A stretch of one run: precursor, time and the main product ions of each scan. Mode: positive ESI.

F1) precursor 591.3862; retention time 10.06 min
165.052 274
213.075 346
264.271 793
309.323 197
310.311 999
327.334 213
479.277 242
480.256 173
588.548 191
591.385 582

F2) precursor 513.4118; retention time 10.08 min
84.083 26
118.100 30
123.085 30
247.182 26
283.282 42
285.174 25
397.359 30
457.283 40
510.573 28
513.412 999

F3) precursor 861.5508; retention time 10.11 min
415.174 999
416.179 370
471.237 689
472.239 197
527.298 832
528.306 376
563.224 307
581.237 315
619.288 272
637.302 212

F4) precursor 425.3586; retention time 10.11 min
84.081 63
136.086 73
168.174 75
170.988 65
184.078 67
204.770 68
256.262 64
383.303 70
421.453 58
425.360 999

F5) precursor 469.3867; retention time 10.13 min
91.059 36
95.088 38
106.066 32
109.103 34
143.050 37
219.967 34
270.240 73
290.039 36
466.825 34
469.386 999

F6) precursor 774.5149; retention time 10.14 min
117.095 226
184.074 444
207.181 210
319.088 210
353.182 188
429.238 182
602.362 229
714.489 201
772.498 264
774.510 999

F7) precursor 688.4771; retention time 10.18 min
244.129 206
269.101 215
308.154 150
516.334 154
550.427 169
629.459 156
631.424 143
685.434 241
686.458 472
688.474 999

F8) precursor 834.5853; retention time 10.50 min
117.094 999
157.101 225
175.134 720
186.127 231
200.126 130
215.146 396
233.174 185
302.206 142
407.299 172
831.707 149

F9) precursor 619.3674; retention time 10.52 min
264.270 503
289.948 220
292.920 204
404.032 237
477.984 443
540.010 663
559.512 228
576.906 215
617.414 228
619.366 999

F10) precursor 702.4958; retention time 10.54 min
177.118 127
184.074 999
200.116 105
233.176 119
260.164 104
273.208 118
330.306 112
563.504 250
700.491 159
702.506 343

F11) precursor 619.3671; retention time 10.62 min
264.267 999
265.262 268
283.281 328
477.982 392
540.004 524
558.014 535
559.505 482
573.352 260
617.519 411
619.368 750

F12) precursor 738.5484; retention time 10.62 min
117.095 50
157.121 50
164.010 73
184.074 99
195.007 54
385.720 48
572.332 49
735.461 117
736.481 55
738.550 999

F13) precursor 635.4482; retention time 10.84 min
252.272 184
264.269 999
265.270 252
282.279 329
321.301 110
522.307 118
523.323 119
619.614 129
633.429 430
635.449 883

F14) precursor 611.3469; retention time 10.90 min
106.089 152
201.165 141
263.192 201
282.279 246
310.321 148
313.180 999
329.158 145
553.386 449
554.390 289
609.339 383

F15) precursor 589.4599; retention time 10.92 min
122.108 124
186.130 120
230.987 124
252.273 136
303.081 122
327.331 130
331.217 116
345.333 116
387.213 128
587.545 999

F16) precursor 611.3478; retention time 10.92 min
124.091 102
250.256 162
313.180 999
314.183 134
315.171 118
315.243 104
372.334 98
553.388 598
554.394 183
609.338 148

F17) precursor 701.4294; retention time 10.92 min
128.036 120
155.103 123
173.081 150
184.073 999
247.257 131
264.268 138
520.503 138
563.503 188
698.968 128
701.428 681

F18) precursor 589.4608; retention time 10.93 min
109.103 145
141.089 133
310.307 199
396.325 118
399.025 116
405.295 116
474.436 111
547.398 128
570.531 120
587.549 999

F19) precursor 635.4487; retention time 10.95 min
102.074 145
250.254 156
252.267 171
264.269 999
265.270 153
282.278 160
521.303 131
523.322 180
633.427 465
635.442 151

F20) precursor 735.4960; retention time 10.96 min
184.074 314
193.083 139
221.024 128
221.080 149
239.094 276
257.104 188
722.843 131
731.536 159
733.516 175
735.497 999

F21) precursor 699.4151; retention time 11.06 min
87.050 165
162.999 150
184.074 597
242.278 135
264.269 145
265.136 135
275.110 132
315.303 132
642.518 189
699.414 999

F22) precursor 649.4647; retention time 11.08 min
211.061 141
213.078 237
262.258 144
264.269 999
265.274 400
282.281 330
283.280 144
365.188 148
647.447 634
649.466 513

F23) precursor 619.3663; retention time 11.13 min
107.091 250
260.201 238
264.269 968
290.283 269
381.978 238
455.991 265
540.016 246
558.021 289
616.572 238
619.361 999

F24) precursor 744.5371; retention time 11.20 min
124.135 43
263.243 45
269.102 68
304.928 45
615.492 146
616.509 81
632.421 81
684.523 129
742.526 66
744.536 999

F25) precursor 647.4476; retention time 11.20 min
211.060 184
262.253 199
264.269 999
265.273 531
282.277 297
283.287 168
303.157 184
475.315 289
535.313 286
647.446 680

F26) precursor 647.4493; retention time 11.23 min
262.252 153
264.269 999
265.268 139
282.279 206
519.262 107
535.325 267
588.411 140
589.453 112
628.610 123
647.446 321

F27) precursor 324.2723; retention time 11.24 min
86.010 104
94.069 113
112.023 97
115.073 101
127.042 101
190.037 108
192.876 97
198.157 104
210.127 102
324.272 999

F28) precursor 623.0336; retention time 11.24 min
262.251 592
264.268 999
265.272 539
282.278 319
574.026 273
604.617 346
619.369 452
620.369 300
621.441 273
623.029 615

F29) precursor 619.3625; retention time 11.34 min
262.252 339
264.266 572
264.298 297
373.962 300
455.978 264
540.008 677
558.013 397
616.574 252
617.398 389
619.366 999

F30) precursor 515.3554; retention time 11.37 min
100.117 120
159.127 114
356.338 116
382.354 112
426.785 146
469.321 114
488.831 142
513.276 114
513.422 182
515.355 999

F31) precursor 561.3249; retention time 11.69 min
253.276 155
264.269 999
265.271 207
282.279 201
544.495 147
554.011 143
558.476 201
559.379 617
559.510 218
561.322 728

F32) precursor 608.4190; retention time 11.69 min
175.137 107
177.117 160
191.110 169
200.122 118
235.163 127
299.314 96
375.379 96
604.423 99
606.427 114
608.424 999

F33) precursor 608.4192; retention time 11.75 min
209.116 39
250.251 36
255.238 26
264.271 43
327.094 25
345.384 25
476.338 24
588.879 26
591.936 31
608.417 999

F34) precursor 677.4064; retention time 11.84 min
107.078 154
265.272 158
284.272 163
307.178 141
350.237 143
382.362 158
418.251 139
615.847 163
675.457 222
677.406 999

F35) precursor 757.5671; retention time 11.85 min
184.075 95
191.003 103
239.094 92
243.179 103
281.054 94
345.983 98
356.071 104
415.035 155
645.450 95
757.567 999

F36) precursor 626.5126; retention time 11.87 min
146.962 176
157.125 178
210.003 174
526.496 263
566.488 225
567.492 279
623.032 242
624.033 253
624.533 181
626.509 999

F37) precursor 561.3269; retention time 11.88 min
219.134 203
264.272 687
281.297 281
310.315 275
330.834 203
515.320 237
558.238 285
559.380 639
559.518 738
561.326 999

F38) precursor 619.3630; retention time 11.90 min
177.103 384
254.286 384
264.264 412
311.190 423
381.266 379
416.845 384
431.910 373
449.368 412
475.983 379
619.369 999

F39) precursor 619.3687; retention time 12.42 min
135.116 346
157.120 363
175.130 458
239.093 402
244.064 385
264.269 725
282.273 469
325.974 340
539.999 569
619.367 999

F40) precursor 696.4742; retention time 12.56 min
158.977 67
222.131 84
370.259 71
417.244 124
541.598 68
550.946 79
560.501 999
560.582 102
561.503 276
562.504 104

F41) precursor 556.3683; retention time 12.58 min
117.957 725
119.052 887
123.041 999
197.078 762
205.106 799
256.272 862
317.163 837
499.438 762
539.513 799
553.352 799

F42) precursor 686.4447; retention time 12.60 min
133.088 154
239.068 113
241.073 160
275.097 117
291.042 199
560.498 999
561.506 272
629.504 113
646.520 135
683.538 172

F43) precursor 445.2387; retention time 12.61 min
119.082 123
178.014 127
203.115 139
216.107 123
356.214 119
378.079 115
399.237 253
443.295 160
443.324 230
445.238 999

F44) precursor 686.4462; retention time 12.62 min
151.089 174
219.124 144
285.006 130
316.207 119
325.199 121
453.215 146
503.162 133
560.498 999
561.509 190
686.437 133

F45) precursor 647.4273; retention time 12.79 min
97.103 126
188.931 100
192.216 93
198.218 89
235.150 89
264.268 999
265.272 247
282.281 180
644.608 114
647.433 240

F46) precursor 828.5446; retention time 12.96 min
124.089 184
164.115 96
165.113 412
165.133 99
166.098 999
167.102 159
169.111 105
346.275 90
607.383 93
630.642 101

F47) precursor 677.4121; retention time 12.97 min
439.203 150
495.265 729
496.272 139
551.328 999
552.331 208
607.390 807
608.398 188
663.454 629
664.461 94
677.411 78

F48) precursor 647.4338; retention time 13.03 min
115.086 130
167.040 106
198.877 110
252.275 132
264.269 999
282.279 294
591.470 302
632.657 120
645.526 124
647.434 593

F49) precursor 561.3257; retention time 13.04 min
82.065 164
211.084 134
264.265 237
407.460 155
457.270 121
469.289 143
515.325 330
559.385 646
559.517 548
561.325 999

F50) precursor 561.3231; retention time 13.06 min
111.122 183
264.268 279
282.277 143
337.338 143
346.212 145
519.289 157
559.286 136
559.378 659
559.515 427
561.323 999

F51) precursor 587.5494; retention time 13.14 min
157.122 132
162.138 122
200.949 124
242.848 122
269.746 136
367.204 122
370.224 118
438.193 122
585.475 160
587.544 999

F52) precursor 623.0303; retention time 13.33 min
339.287 180
393.969 232
445.807 183
475.988 330
523.638 189
540.002 391
542.709 183
558.017 244
595.319 183
623.031 999

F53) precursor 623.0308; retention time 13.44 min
269.932 106
290.928 88
351.962 156
393.973 173
413.976 102
415.970 120
475.992 254
477.989 263
540.005 426
623.033 999

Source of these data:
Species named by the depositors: Homo sapiens
Instrument: maXis
Preparation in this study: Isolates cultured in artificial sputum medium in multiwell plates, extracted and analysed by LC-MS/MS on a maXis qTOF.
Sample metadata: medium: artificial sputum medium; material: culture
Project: CF Strains ASM Media
Keywords: Cystic Fibrosis, isolates, pathogen
